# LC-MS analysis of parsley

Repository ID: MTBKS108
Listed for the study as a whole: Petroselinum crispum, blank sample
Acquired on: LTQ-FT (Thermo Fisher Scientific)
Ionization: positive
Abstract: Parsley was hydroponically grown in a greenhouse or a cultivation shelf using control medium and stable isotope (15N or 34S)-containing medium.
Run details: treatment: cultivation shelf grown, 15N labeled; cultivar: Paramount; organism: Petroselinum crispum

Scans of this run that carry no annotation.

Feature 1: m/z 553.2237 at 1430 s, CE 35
184.0328=8
182.9709=100
164.9993=13

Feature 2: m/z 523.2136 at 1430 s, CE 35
362.9891=6
183.0110=100
165.1065=12

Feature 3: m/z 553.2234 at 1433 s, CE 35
435.9926=5
184.0319=16
182.9912=100
165.0285=14

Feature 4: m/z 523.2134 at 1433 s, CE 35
458.2673=3
316.1681=3
184.0060=50
183.0181=100

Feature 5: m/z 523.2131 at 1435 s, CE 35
184.0875=4
183.0195=100
164.9883=15

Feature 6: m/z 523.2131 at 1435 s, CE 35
506.1936=8
435.3077=3
420.3535=4
412.2192=6
392.3520=3
375.7999=5
184.0998=46
183.0850=100
182.0558=9
166.1259=9
164.9890=14

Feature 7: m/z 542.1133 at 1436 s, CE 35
524.3177=21
424.2119=9
413.0443=30
412.0895=100
411.2537=8
337.1257=67
336.0465=96
335.1353=6
319.1495=3
318.1591=5
309.1353=5
308.1641=10
232.0785=4

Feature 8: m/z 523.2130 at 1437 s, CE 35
488.5887=4
402.3274=4
392.2490=10
391.3617=4
184.0549=47
182.9675=100
182.0883=17
165.0107=23

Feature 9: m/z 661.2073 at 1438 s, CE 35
542.9272=59
499.4791=100
477.0081=59
463.4457=79
316.9727=54
217.2308=54

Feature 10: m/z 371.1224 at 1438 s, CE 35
183.1010=100
164.9808=12
136.9795=6

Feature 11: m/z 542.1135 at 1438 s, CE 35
524.2943=18
523.2078=3
467.3047=5
424.0199=6
413.1574=24
412.0728=100
411.1816=14
337.0953=69
336.0475=97
319.1999=4
318.2230=5
309.1877=5
308.1367=12
233.1387=8
232.1412=5

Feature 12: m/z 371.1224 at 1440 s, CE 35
271.1109=3
183.0188=100
165.0173=9
137.0150=4

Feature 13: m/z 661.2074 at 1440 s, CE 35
644.4702=30
594.8370=34
594.1010=30
549.2921=25
479.3671=100
436.9220=46

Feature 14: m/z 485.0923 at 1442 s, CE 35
467.1918=9
355.1107=100
354.3846=12
337.1150=4

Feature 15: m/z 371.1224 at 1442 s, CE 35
182.9629=100
164.9601=10
137.0906=3

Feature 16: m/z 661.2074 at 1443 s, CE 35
643.2704=100
597.1185=57
479.4475=51
469.0980=58
461.1660=81
433.0982=88

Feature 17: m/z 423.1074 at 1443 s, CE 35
405.2465=11
387.0844=4
261.0064=100
170.9908=29

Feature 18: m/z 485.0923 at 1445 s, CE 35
467.2781=6
355.1070=100
354.2343=7
337.0334=4

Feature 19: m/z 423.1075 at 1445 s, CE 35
405.2246=11
387.1644=4
260.9858=100
170.9269=28

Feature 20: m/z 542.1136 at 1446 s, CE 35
524.2477=20
424.0524=6
413.1898=23
412.0417=89
410.9348=7
337.0148=56
335.9942=100
319.1008=5
318.0463=4
309.0558=4
308.0917=8
233.0756=4
232.0712=4

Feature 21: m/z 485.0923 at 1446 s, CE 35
468.1968=6
467.2143=6
356.1013=52
355.0826=100

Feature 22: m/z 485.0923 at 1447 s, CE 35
467.2038=8
355.0767=100
354.1020=6
336.9820=4

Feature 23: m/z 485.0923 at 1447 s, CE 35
468.2718=4
467.1828=7
356.1310=37
355.1077=100

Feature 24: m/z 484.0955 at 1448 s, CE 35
466.1150=11
355.1562=35
354.0306=100

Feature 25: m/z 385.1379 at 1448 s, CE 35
367.2317=100
349.1747=19
331.1718=4
265.0201=61
247.1681=7
229.0570=5
223.0915=12
219.1228=4
205.0357=10
147.0223=3

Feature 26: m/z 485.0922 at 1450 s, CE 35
468.2627=4
467.1353=6
356.2125=43
355.1298=100

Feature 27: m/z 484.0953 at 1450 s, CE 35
466.2731=10
355.1537=34
354.0426=100

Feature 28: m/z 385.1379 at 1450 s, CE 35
367.1459=100
349.2284=18
331.2573=4
265.1220=62
247.1058=7
229.1241=5
223.1466=9
219.0510=6
205.1095=9

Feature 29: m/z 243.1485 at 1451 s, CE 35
225.1184=4
215.1176=5
202.0013=4
197.0277=100
169.0598=4
145.0623=18
128.9351=30
84.8772=24

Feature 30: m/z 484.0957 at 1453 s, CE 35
466.2969=8
355.1812=34
354.0899=100

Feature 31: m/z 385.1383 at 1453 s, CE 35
367.1422=100
349.2122=18
331.1689=6
265.0382=59
247.0550=8
229.1102=6
223.0999=10
219.1482=5
204.9996=9

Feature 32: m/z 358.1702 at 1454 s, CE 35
340.7951=100
309.2272=3
295.0922=93
290.3251=4
277.1280=4
258.8905=24
240.8610=6
209.0989=6
179.0631=6
151.1103=6

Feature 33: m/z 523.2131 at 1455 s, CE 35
505.2422=10
393.2062=11
315.3524=5
183.0610=100
165.0733=20

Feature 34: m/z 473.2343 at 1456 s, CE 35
464.2756=39
427.2477=19
411.0687=27
401.2281=16
397.9175=21
381.1682=24
343.0599=38
313.2245=19
292.8678=25
265.0103=100
239.0942=13

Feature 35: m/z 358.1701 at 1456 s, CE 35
348.2690=4
340.8434=55
340.2245=37
316.8537=6
313.9695=6
294.8248=100
258.7848=20
150.8099=12

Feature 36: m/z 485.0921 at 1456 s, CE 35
469.3026=9
468.1463=4
357.1746=100
356.1571=63
355.1094=27
339.0427=3

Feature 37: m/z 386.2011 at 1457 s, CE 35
368.2773=100
350.2746=19
332.0563=3
266.1490=48
265.0876=18
248.1426=10
247.1216=4
230.0995=4
224.0531=8
206.1783=8
205.2064=8

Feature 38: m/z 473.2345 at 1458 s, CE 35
455.2737=100
452.1897=10
334.9530=23
294.9149=11
290.9252=18
264.9140=76
222.9891=11
174.7830=8

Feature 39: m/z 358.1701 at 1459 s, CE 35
340.7572=100
339.9377=7
311.9950=5
294.9075=95
293.1144=6
261.9945=4
258.8953=28
227.1179=4
208.9160=4
151.0529=12

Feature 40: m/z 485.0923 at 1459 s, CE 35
469.2335=9
468.1772=8
357.1788=100
356.1600=83
355.0860=34
339.0730=4

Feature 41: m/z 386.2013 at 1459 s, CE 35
368.2477=100
350.2253=17
266.1525=45
265.2118=18
248.2567=4
247.0480=5
223.2043=3
220.1829=4
206.1116=5

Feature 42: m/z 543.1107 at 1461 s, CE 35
525.1608=11
413.0842=82
412.0831=16
337.0382=100
336.2303=16
319.1683=5
309.0800=11
233.0846=5

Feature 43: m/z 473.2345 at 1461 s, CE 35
397.3860=7
343.1418=7
341.0556=8
311.1454=10
294.9908=53
265.0958=100
258.9248=27
145.1799=8
133.1166=31

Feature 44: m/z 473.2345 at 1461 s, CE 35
466.4420=36
457.1327=42
410.8756=45
371.0078=26
324.6729=51
313.0756=51
311.2440=54
295.1685=91
289.0116=100
266.9109=45
265.0874=83
183.1125=29
135.0000=51

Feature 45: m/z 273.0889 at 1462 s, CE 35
140.9280=100
140.1312=11

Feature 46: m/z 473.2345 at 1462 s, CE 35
465.7538=39
436.2591=100
386.1798=39
358.1185=45
295.9564=100

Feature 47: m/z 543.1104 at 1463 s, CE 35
525.3019=10
413.1199=77
412.0743=15
337.0812=100
336.0734=14
319.1879=5
309.1671=11
233.1118=6

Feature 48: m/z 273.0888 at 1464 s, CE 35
140.9157=100
140.1531=15

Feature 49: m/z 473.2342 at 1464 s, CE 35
456.3874=49
341.3166=25
295.9881=73
295.2332=20
281.8836=23
266.2393=100
265.2457=69

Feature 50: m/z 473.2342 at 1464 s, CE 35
457.1540=87
439.4255=40
419.0816=26
361.3995=39
342.8788=71
324.8564=26
312.7401=76
295.1641=100
266.1126=87
247.0945=68
134.9577=60

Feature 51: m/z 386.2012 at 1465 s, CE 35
368.2838=100
367.2917=9
350.2524=14
332.2491=4
302.1964=4
266.0915=39
265.0673=18
248.1357=7
224.1411=8
223.0757=6
219.1542=3
206.1016=8

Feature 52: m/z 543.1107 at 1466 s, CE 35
525.3105=12
524.4449=4
413.1373=77
412.2274=20
337.0629=100
336.2255=17
319.0760=6
309.1298=11
233.1035=5

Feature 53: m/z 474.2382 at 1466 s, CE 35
467.9400=32
421.3997=26
398.3748=18
369.2806=32
340.9024=23
295.0164=18
266.2153=54
265.0946=100
258.8323=14
134.0276=50

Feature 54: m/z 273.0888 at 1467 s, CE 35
140.9722=100
140.0331=13

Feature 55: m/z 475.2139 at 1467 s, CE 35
457.2086=12
385.3029=10
361.2009=13
359.3498=10
351.0848=13
325.3834=15
312.9215=100
295.0886=62
289.0533=17
266.1162=29
258.9850=8
247.0183=81
196.0283=16
183.2210=9
163.0094=11
134.9441=10
134.0397=17

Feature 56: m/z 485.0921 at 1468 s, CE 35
467.1501=7
355.0875=100
337.0293=3

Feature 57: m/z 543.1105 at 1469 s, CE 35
526.2325=3
525.1754=12
414.1138=16
413.0916=100
338.0817=18
336.9981=94
319.0863=4
309.1193=8
233.0619=4

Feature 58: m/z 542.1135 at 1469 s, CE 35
524.3519=16
413.1101=27
412.0593=100
337.0341=61
335.9888=97
319.1069=4
318.2007=4
309.0334=6
308.1770=13
233.0725=4

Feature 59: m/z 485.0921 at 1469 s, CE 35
469.2557=8
468.1065=8
357.0991=82
356.1435=100
355.1042=37

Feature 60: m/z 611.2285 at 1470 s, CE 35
593.2285=19
564.8570=5
549.3976=6
544.3486=7
479.0851=6
471.3160=5
449.2364=100
